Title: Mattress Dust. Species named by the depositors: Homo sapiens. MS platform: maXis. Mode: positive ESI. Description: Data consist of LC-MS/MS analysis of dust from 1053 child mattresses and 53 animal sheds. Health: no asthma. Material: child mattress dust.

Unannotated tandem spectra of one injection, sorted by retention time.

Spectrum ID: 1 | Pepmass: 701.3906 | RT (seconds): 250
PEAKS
[701.391,100]

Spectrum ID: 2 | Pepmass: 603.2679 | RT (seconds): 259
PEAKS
[227.059,46]
[228.060,7]
[245.069,61]
[246.072,7]
[263.079,38]
[264.085,5]
[415.163,100]
[416.164,25]
[417.168,7]
[433.172,5]

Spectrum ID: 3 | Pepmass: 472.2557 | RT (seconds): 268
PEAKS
[177.115,6]
[469.240,13]
[469.750,5]
[470.244,5]
[472.253,100]

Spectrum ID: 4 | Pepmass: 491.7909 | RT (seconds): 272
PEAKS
[133.086,100]
[144.079,47]
[177.113,65]

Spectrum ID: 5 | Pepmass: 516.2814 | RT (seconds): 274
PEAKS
[144.075,7]
[166.093,7]
[177.110,5]
[513.279,4]
[513.779,7]
[516.282,100]

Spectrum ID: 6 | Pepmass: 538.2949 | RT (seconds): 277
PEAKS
[133.087,5]
[144.077,9]
[177.116,4]
[535.283,5]
[535.786,7]
[536.292,4]
[538.294,100]

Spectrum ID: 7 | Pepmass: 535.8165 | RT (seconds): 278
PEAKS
[133.087,51]
[144.076,100]
[177.112,61]
[221.133,45]

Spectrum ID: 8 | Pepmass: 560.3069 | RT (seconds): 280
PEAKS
[133.087,7]
[144.079,12]
[166.090,6]
[221.135,6]
[557.291,6]
[560.306,100]

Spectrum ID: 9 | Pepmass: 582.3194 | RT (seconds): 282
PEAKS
[133.086,5]
[144.074,9]
[579.311,5]
[579.820,8]
[582.320,100]

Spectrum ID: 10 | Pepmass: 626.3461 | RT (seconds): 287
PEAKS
[133.087,10]
[144.078,12]
[166.089,7]
[177.111,5]
[188.102,6]
[626.348,100]

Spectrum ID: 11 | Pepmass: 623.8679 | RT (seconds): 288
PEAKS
[133.086,83]
[144.074,88]
[166.089,100]
[177.112,86]

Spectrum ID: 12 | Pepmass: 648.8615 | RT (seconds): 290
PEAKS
[133.087,9]
[166.090,10]
[177.110,10]
[645.349,9]
[648.860,100]
